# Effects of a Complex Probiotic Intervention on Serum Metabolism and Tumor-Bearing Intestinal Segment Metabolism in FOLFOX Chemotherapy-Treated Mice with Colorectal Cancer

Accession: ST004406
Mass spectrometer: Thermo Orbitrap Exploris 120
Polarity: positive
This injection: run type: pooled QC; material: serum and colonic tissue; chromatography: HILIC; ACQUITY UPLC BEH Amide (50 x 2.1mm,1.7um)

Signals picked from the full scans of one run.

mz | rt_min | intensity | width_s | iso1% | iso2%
74.096 | 0.20 | 1.5e7 | 10 | - | -
628.194 | 0.26 | 4.9e8 | 3 | 57 | 42
702.212 | 0.26 | 4.0e8 | 3 | 64 | 50
554.175 | 0.26 | 2.8e8 | 3 | 50 | 33
776.231 | 0.26 | 2.1e8 | 3 | 72 | 58
850.250 | 0.26 | 8.4e7 | 3 | 75 | 65
371.101 | 0.26 | 8.4e7 | 3 | 29 | 17
642.209 | 0.26 | 5.2e7 | 3 | 54 | 42
716.228 | 0.26 | 3.8e7 | 3 | 66 | 49
568.191 | 0.26 | 3.7e7 | 3 | 51 | 33
924.269 | 0.26 | 3.0e7 | 3 | 85 | 69
445.119 | 0.26 | 2.1e7 | 3 | 38 | 22
537.147 | 0.26 | 2.1e7 | 3 | 50 | 34
656.225 | 0.26 | 2.0e7 | 3 | 67 | 43
790.247 | 0.26 | 2.0e7 | 3 | 72 | 58
78.024 | 0.26 | 1.9e7 | 2 | - | -
730.244 | 0.26 | 1.7e7 | 3 | 68 | 55
429.372 | 0.26 | 1.4e7 | 3 | 32 | 12
610.183 | 0.26 | 1.4e7 | 3 | - | -
355.069 | 0.26 | 1.4e7 | 3 | 24 | 17
223.063 | 0.26 | 1.2e7 | 3 | - | -
998.288 | 0.26 | 1.2e7 | 3 | 98 | 95
536.165 | 0.26 | 1.2e7 | 3 | - | -
680.479 | 0.26 | 1.2e7 | 3 | 49 | 11
582.206 | 0.26 | 1.2e7 | 3 | 48 | 30
649.123 | 0.26 | 1.1e7 | 3 | 57 | -
78.135 | 0.26 | 1.1e7 | 2 | - | -
804.262 | 0.26 | 1.0e7 | 3 | 72 | 59
86.248 | 0.26 | 9.8e6 | 2 | - | -
723.142 | 0.26 | 9.5e6 | 2 | 49 | -
519.138 | 0.26 | 9.5e6 | 3 | 53 | 31
494.172 | 0.26 | 9.1e6 | 3 | 46 | 23
864.266 | 0.26 | 8.1e6 | 3 | 74 | 62
248.058 | 0.26 | 7.9e6 | 3 | - | -
575.105 | 0.26 | 7.7e6 | 2 | 51 | 33
70.022 | 0.26 | 7.3e6 | 2 | - | -
663.453 | 0.26 | 7.1e6 | 3 | 41 | -
78.246 | 0.26 | 6.7e6 | 2 | - | -
736.542 | 0.26 | 6.0e6 | 3 | 57 | -
612.166 | 0.26 | 5.2e6 | 3 | - | -
593.157 | 0.26 | 5.1e6 | 2 | - | -
762.178 | 0.26 | 5.0e6 | 2 | 65 | -
613.162 | 0.26 | 4.8e6 | 2 | - | -
684.202 | 0.26 | 4.7e6 | 3 | 63 | -
633.150 | 0.26 | 4.7e6 | 2 | 57 | -
559.131 | 0.26 | 4.5e6 | 3 | 53 | 36
299.061 | 0.26 | 4.5e6 | 3 | - | -
797.160 | 0.26 | 4.1e6 | 3 | - | -
634.540 | 0.26 | 4.1e6 | 3 | - | -
878.281 | 0.26 | 3.9e6 | 3 | - | -
879.282 | 0.26 | 3.9e6 | 3 | 85 | 44
421.317 | 0.27 | 5.1e7 | 2 | - | -
536.503 | 0.27 | 4.7e7 | 2 | - | -
463.130 | 0.27 | 2.6e7 | 3 | 38 | 23
538.519 | 0.27 | 2.1e7 | 2 | - | -
480.157 | 0.27 | 1.9e7 | 3 | 40 | 25
708.511 | 0.27 | 1.4e7 | 3 | 58 | 11
297.082 | 0.27 | 6.7e6 | 3 | - | -
1074.306 | 0.27 | 5.6e6 | 3 | 58 | 38
1073.307 | 0.27 | 5.0e6 | 3 | - | -
1072.306 | 0.27 | 4.3e6 | 3 | - | -
393.286 | 0.28 | 4.0e7 | 2 | - | -
458.347 | 0.28 | 2.4e7 | 2 | - | -
280.263 | 0.28 | 5.9e6 | 3 | - | -
415.211 | 0.29 | 1.2e8 | 2 | - | -
468.389 | 0.29 | 4.8e6 | 4 | - | -
146.117 | 0.30 | 1.3e7 | 2 | - | -
820.524 | 0.30 | 9.8e6 | 4 | 51 | -
590.426 | 0.30 | 8.9e6 | 2 | - | -
822.537 | 0.30 | 4.6e6 | 5 | 36 | -
245.186 | 0.30 | 4.1e6 | 3 | - | -
758.568 | 0.31 | 3.0e8 | 2 | 47 | -
760.583 | 0.31 | 2.7e8 | 2 | 44 | 12
732.553 | 0.31 | 8.1e7 | 3 | 44 | -
734.567 | 0.31 | 3.8e7 | 3 | 42 | 11
756.553 | 0.31 | 2.4e7 | 3 | 47 | -
84.286 | 0.31 | 1.4e7 | 2 | - | -
724.527 | 0.31 | 1.3e7 | 2 | 48 | 19
730.537 | 0.31 | 1.2e7 | 3 | 44 | -
748.527 | 0.31 | 1.2e7 | 2 | 48 | -
750.542 | 0.31 | 1.2e7 | 2 | 48 | -
718.574 | 0.31 | 1.0e7 | 2 | - | -
768.551 | 0.31 | 8.6e6 | 3 | 48 | -
746.567 | 0.31 | 8.3e6 | 3 | 50 | -
774.541 | 0.31 | 6.4e6 | 2 | 44 | -
752.557 | 0.31 | 6.3e6 | 2 | 36 | -
764.521 | 0.31 | 6.1e6 | 2 | - | -
744.552 | 0.31 | 5.1e6 | 2 | 39 | -
84.621 | 0.31 | 5.0e6 | 2 | - | -
740.521 | 0.31 | 4.2e6 | 2 | 43 | -
766.536 | 0.31 | 3.8e6 | 2 | 49 | -
706.537 | 0.33 | 1.5e7 | 3 | 43 | 11
754.536 | 0.33 | 6.4e6 | 5 | 42 | -
704.521 | 0.33 | 3.9e6 | 3 | - | -
720.552 | 0.33 | 3.9e6 | 3 | 42 | -
74.096 | 0.34 | 1.8e7 | 7 | - | -
796.524 | 0.34 | 7.2e6 | 4 | 47 | -
798.539 | 0.34 | 6.7e6 | 5 | 42 | 17
102.128 | 0.34 | 5.9e6 | 15 | 9 | -
228.196 | 0.35 | 4.8e6 | 5 | - | -
332.331 | 0.36 | 3.3e7 | 6 | 24 | 3
189.123 | 0.38 | 1.5e7 | 4 | 9 | -
189.066 | 0.38 | 1.2e7 | 5 | 11 | -
169.076 | 0.38 | 1.1e7 | 4 | 13 | -
237.123 | 0.38 | 1.0e7 | 5 | 13 | -
221.095 | 0.38 | 8.6e6 | 5 | 8 | 4
217.154 | 0.38 | 8.3e6 | 4 | 11 | -
196.097 | 0.38 | 7.0e6 | 3 | 10 | -
247.165 | 0.38 | 5.0e6 | 3 | - | -
223.154 | 0.38 | 4.1e6 | 5 | - | -
171.091 | 0.38 | 4.0e6 | 3 | - | -
203.139 | 0.39 | 2.4e7 | 3 | 9 | -
104.070 | 0.39 | 1.9e7 | 3 | 4 | -
191.081 | 0.39 | 8.2e6 | 5 | 10 | -
267.134 | 0.39 | 7.3e6 | 4 | 11 | -
212.164 | 0.39 | 5.1e6 | 3 | - | -
265.121 | 0.39 | 4.7e6 | 3 | 13 | -
173.071 | 0.40 | 3.3e7 | 3 | 11 | -
233.149 | 0.40 | 2.3e7 | 3 | 12 | -
253.118 | 0.40 | 1.9e7 | 3 | 13 | -
358.368 | 0.40 | 1.3e7 | 2 | 25 | -
90.055 | 0.40 | 1.2e7 | 2 | 5 | -
134.081 | 0.40 | 8.4e6 | 3 | - | -
108.055 | 0.40 | 6.4e6 | 12 | - | -
243.170 | 0.40 | 4.4e6 | 3 | - | -
325.248 | 0.40 | 4.2e6 | 3 | - | -
83.060 | 0.40 | 4.0e6 | 6 | - | -
90.055 | 0.41 | 1.8e7 | 2 | 3 | -
330.336 | 0.41 | 1.5e7 | 3 | 20 | -
370.277 | 0.41 | 1.0e7 | 2 | - | -
219.134 | 0.41 | 5.4e6 | 5 | - | -
304.300 | 0.42 | 7.3e7 | 5 | 23 | 2
344.262 | 0.42 | 7.8e6 | 2 | 19 | -
409.271 | 0.42 | 4.6e6 | 2 | - | -
274.273 | 0.44 | 9.5e8 | 3 | 17 | 2
318.300 | 0.44 | 1.5e7 | 3 | 20 | -
195.122 | 0.45 | 1.7e7 | 4 | 8 | -
217.104 | 0.45 | 1.2e7 | 3 | 8 | -
233.078 | 0.45 | 4.1e6 | 3 | - | -
175.107 | 0.46 | 1.0e7 | 3 | 7 | -
437.302 | 0.46 | 4.7e6 | 4 | 21 | -
240.180 | 0.46 | 4.0e6 | 4 | 12 | -
123.055 | 0.47 | 2.0e8 | 4 | 7 | -
191.102 | 0.47 | 1.1e7 | 5 | 7 | 3
120.065 | 0.47 | 1.1e7 | 4 | 4 | -
239.149 | 0.47 | 9.4e6 | 4 | 12 | -
127.080 | 0.47 | 8.6e6 | 4 | 5 | -
74.096 | 0.48 | 1.6e7 | 4 | - | -
300.202 | 0.48 | 5.0e6 | 4 | 12 | -
283.175 | 0.48 | 4.4e6 | 4 | 13 | -
161.092 | 0.49 | 2.4e7 | 4 | 7 | -
111.055 | 0.49 | 1.1e7 | 4 | - | -
344.228 | 0.50 | 7.9e6 | 4 | 14 | -
227.175 | 0.50 | 5.6e6 | 4 | 13 | -
300.289 | 0.51 | 1.5e7 | 5 | 19 | 2
282.279 | 0.51 | 7.9e6 | 5 | 19 | -
388.254 | 0.52 | 8.0e6 | 5 | 17 | 4
74.096 | 0.55 | 1.5e7 | 7 | - | -
111.055 | 0.55 | 1.3e7 | 4 | 5 | -
187.107 | 0.55 | 8.8e6 | 3 | 9 | -
432.280 | 0.55 | 7.1e6 | 4 | 20 | 5
398.290 | 0.55 | 4.0e6 | 5 | 23 | -
147.076 | 0.56 | 2.8e7 | 3 | 5 | -
177.087 | 0.56 | 1.1e7 | 3 | 6 | -
244.263 | 0.56 | 9.4e6 | 4 | 18 | -
298.096 | 0.56 | 7.2e6 | 3 | - | -
792.589 | 0.57 | 4.2e7 | 3 | 49 | -
790.574 | 0.57 | 3.3e7 | 3 | 50 | -
818.604 | 0.57 | 2.6e7 | 3 | 50 | -
858.599 | 0.57 | 1.3e7 | 3 | 54 | -
816.589 | 0.57 | 1.3e7 | 3 | 55 | -
854.568 | 0.57 | 1.3e7 | 3 | 57 | -
820.620 | 0.57 | 1.1e7 | 3 | 45 | -
860.613 | 0.57 | 7.6e6 | 3 | 46 | -
856.582 | 0.57 | 7.5e6 | 3 | 51 | -
886.631 | 0.57 | 6.9e6 | 3 | 58 | -
476.306 | 0.57 | 6.8e6 | 3 | 22 | -
862.630 | 0.57 | 5.9e6 | 3 | 53 | -
864.646 | 0.57 | 5.8e6 | 3 | 49 | -
520.332 | 0.57 | 3.8e6 | 3 | 26 | -
834.599 | 0.58 | 8.5e7 | 3 | 50 | -
766.573 | 0.58 | 6.9e7 | 3 | 49 | -
794.604 | 0.58 | 6.7e7 | 3 | 49 | 23
832.583 | 0.58 | 3.8e7 | 3 | 47 | -
836.613 | 0.58 | 3.7e7 | 3 | 45 | -
838.629 | 0.58 | 2.0e7 | 3 | 47 | 14
830.568 | 0.58 | 1.7e7 | 3 | 48 | -
774.542 | 0.58 | 1.6e7 | 3 | 52 | -
776.556 | 0.58 | 8.4e6 | 3 | 45 | -
822.637 | 0.58 | 6.7e6 | 3 | 50 | -
848.555 | 0.58 | 5.0e6 | 4 | 45 | 21
810.598 | 0.59 | 3.1e8 | 4 | 51 | 16
808.583 | 0.59 | 1.1e8 | 4 | 49 | -
806.568 | 0.59 | 7.8e7 | 4 | 51 | -
750.542 | 0.59 | 2.1e7 | 5 | 41 | -
748.527 | 0.59 | 2.0e7 | 5 | 47 | -
90.067 | 0.59 | 1.4e7 | 3 | - | -
752.557 | 0.59 | 9.8e6 | 5 | 45 | 17
90.179 | 0.59 | 7.2e6 | 3 | - | -
782.567 | 0.60 | 3.0e8 | 5 | 49 | -
